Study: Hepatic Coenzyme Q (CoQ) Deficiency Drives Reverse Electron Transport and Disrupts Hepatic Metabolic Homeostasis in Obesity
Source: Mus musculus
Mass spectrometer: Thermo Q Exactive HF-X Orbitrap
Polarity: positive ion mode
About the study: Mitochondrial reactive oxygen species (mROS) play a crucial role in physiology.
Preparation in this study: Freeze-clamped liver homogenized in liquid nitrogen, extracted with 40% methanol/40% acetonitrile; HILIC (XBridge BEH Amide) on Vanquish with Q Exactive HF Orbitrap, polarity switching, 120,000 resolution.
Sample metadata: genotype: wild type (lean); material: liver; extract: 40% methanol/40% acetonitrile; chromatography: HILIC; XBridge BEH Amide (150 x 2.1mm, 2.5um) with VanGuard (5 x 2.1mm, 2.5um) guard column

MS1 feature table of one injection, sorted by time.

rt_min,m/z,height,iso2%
4.44,171.138,2.5e4,-
4.44,285.179,2.1e4,-
4.44,163.978,2.1e4,-
4.46,309.967,1.7e5,88
4.46,282.120,1.1e5,-
4.46,545.030,7.9e4,-
4.46,313.964,3.8e4,-
4.46,400.898,3.5e4,-
4.46,118.070,3.4e4,-
4.46,398.900,3.1e4,-
4.46,402.896,1.9e4,-
4.48,399.199,1.7e5,-
4.48,295.000,1.1e5,-
4.48,176.066,9.4e4,-
4.48,118.404,4.5e4,-
4.48,117.771,4.3e4,-
4.48,180.008,1.8e4,-
4.48,318.978,1.6e4,-
4.50,386.020,1.3e5,79
4.50,118.065,9.6e4,-
4.50,441.997,7.7e4,-
4.50,236.162,5.6e4,-
4.50,284.207,4.8e4,-
4.50,476.951,3.6e4,-
4.50,588.994,3.5e4,-
4.50,261.181,3.0e4,-
4.50,352.244,3.0e4,-
4.50,230.070,2.6e4,-
4.50,100.076,2.3e4,-
4.50,273.167,2.1e4,-
4.50,327.008,2.0e4,-
4.50,474.952,1.9e4,-
4.50,166.086,1.9e4,-
4.50,80.050,1.6e4,-
4.50,113.060,1.5e4,-
4.53,144.102,2.0e5,-
4.53,378.210,1.2e5,-
4.53,297.087,7.1e4,-
4.53,287.065,6.0e4,-
4.53,299.085,2.8e4,-
4.53,390.016,2.8e4,-
4.53,174.128,2.5e4,-
4.53,434.061,2.3e4,-
4.53,235.099,2.0e4,-
4.55,216.054,1.5e5,-
4.55,273.121,1.0e5,-
4.55,290.157,9.9e4,-
4.55,258.145,8.5e4,-
4.55,96.079,7.7e4,-
4.55,298.057,5.3e4,-
4.55,175.123,3.7e4,-
4.55,118.405,3.3e4,-
4.55,117.769,3.2e4,-
4.55,180.061,2.7e4,-
4.55,412.080,2.2e4,-
4.55,90.064,2.2e4,-
4.55,304.074,2.2e4,-
4.55,224.036,2.1e4,-
4.55,96.081,2.0e4,-
4.55,118.631,1.5e4,-
4.57,118.103,5.3e4,-
4.57,262.061,2.4e4,-
4.57,380.061,1.9e4,-
4.57,323.062,1.7e4,-
4.57,294.228,1.5e4,-
4.59,118.040,7.9e4,-
4.59,222.071,7.5e4,-
4.59,118.074,5.3e4,-
4.59,141.065,4.6e4,-
4.59,204.058,2.8e4,-
4.59,144.928,2.2e4,-
4.59,342.286,1.8e4,-
4.61,422.946,3.2e4,-
4.61,172.170,2.1e4,-
4.61,207.159,2.0e4,-
4.61,569.943,1.8e4,-
4.61,179.126,1.5e4,-
4.61,83.086,1.5e4,-
4.63,102.128,1.6e5,-
4.63,356.975,5.6e4,-
4.63,130.086,5.2e4,-
4.63,125.108,3.7e4,-
4.63,372.319,2.5e4,-
4.63,503.972,1.9e4,-
4.63,96.958,1.9e4,-
4.63,244.932,1.9e4,-
4.65,209.978,1.4e5,-
4.65,274.941,9.3e4,-
4.65,391.284,8.5e4,-
4.65,276.940,8.5e4,-
4.65,324.846,6.2e4,-
4.65,246.181,4.7e4,-
4.65,204.940,3.3e4,-
4.65,309.926,3.2e4,-
4.65,315.943,2.7e4,-
4.65,168.946,2.5e4,-
4.65,476.204,2.1e4,-
4.65,123.092,2.1e4,-
4.65,343.004,1.6e4,-
4.68,128.107,1.0e5,-
4.68,210.899,5.6e4,-
4.68,275.950,4.8e4,-
4.68,104.071,4.7e4,-
4.68,416.930,3.3e4,-
4.68,162.993,2.9e4,-
4.68,192.888,2.7e4,-
4.68,202.922,2.6e4,-
4.68,213.160,1.9e4,-
4.68,222.893,1.6e4,-
4.70,177.139,6.9e4,-
4.70,322.847,4.5e4,-
4.70,326.844,3.4e4,-
4.70,300.126,2.0e4,-
4.70,108.081,1.5e4,-
4.72,170.129,8.8e4,-
4.72,237.911,8.4e4,-
4.72,111.092,5.3e4,-
4.72,118.123,4.3e4,-
4.72,179.005,2.4e4,-
4.72,278.938,2.2e4,-
4.72,181.982,2.0e4,-
4.72,187.957,1.9e4,-
4.72,456.922,1.6e4,-
4.72,125.016,1.6e4,-
4.74,212.897,4.5e4,-
4.74,185.959,3.3e4,-
4.74,152.949,3.1e4,-
4.74,152.071,2.7e4,-
4.74,220.895,1.6e4,-
4.74,194.079,1.6e4,-
4.74,134.097,1.6e4,-
4.74,252.207,1.5e4,-
4.74,217.046,1.5e4,-
4.76,133.032,1.8e5,-
4.76,123.965,1.4e5,-
4.76,269.933,5.3e4,-
4.76,359.124,5.1e4,-
4.76,104.053,4.3e4,-
4.76,90.092,3.9e4,-
4.76,211.980,3.4e4,-
4.76,194.022,3.1e4,-
4.76,222.967,3.0e4,-
4.76,226.988,2.9e4,-
4.76,234.197,2.9e4,-
4.76,351.936,2.4e4,-
4.76,413.266,2.3e4,-
4.76,430.161,2.1e4,-
4.76,162.929,2.1e4,-
4.76,155.043,1.7e4,-
4.76,129.052,1.7e4,-
4.76,277.090,1.7e4,-
4.76,159.113,1.6e4,-
4.76,359.371,1.5e4,-
4.79,168.150,2.9e4,-
4.79,286.918,2.0e4,-
4.79,99.092,1.7e4,-
4.81,130.123,7.3e4,-
4.81,115.087,3.8e4,-
4.83,156.113,6.2e4,-
4.86,253.176,1.8e5,-
4.86,341.228,1.6e5,-
4.86,164.007,1.2e5,-
4.86,250.941,9.9e4,-
4.86,271.964,9.8e4,-
4.86,252.940,9.0e4,-
4.86,251.989,5.9e4,-
4.86,350.958,5.7e4,-
4.86,203.035,5.1e4,-
4.86,304.970,4.3e4,-
4.86,138.993,3.4e4,-
4.86,120.982,3.1e4,-
4.86,205.034,2.2e4,-
4.86,254.938,2.0e4,-
4.86,449.337,1.5e4,-
4.90,199.101,2.0e5,-
4.90,182.075,6.1e4,-
4.90,99.532,3.2e4,-
4.90,180.150,2.1e4,-
4.90,378.960,1.7e4,-
4.90,101.116,1.7e4,-
4.93,198.989,2.0e5,-
4.93,457.962,6.6e4,-
4.93,159.016,5.0e4,-
4.93,176.023,3.5e4,-
4.93,497.955,2.2e4,-
4.93,409.978,2.0e4,-
4.93,171.993,2.0e4,-
4.93,94.066,1.9e4,-
4.93,126.074,1.9e4,-
4.93,286.999,1.9e4,-
4.93,266.975,1.7e4,-
4.93,312.961,1.5e4,-
4.95,310.965,1.6e5,-
4.95,327.975,8.7e4,-
4.95,199.039,6.9e4,-
4.95,218.034,6.2e4,-
4.95,190.026,3.2e4,-
4.95,604.959,3.1e4,-
4.95,707.992,2.1e4,-
4.95,196.108,1.8e4,-
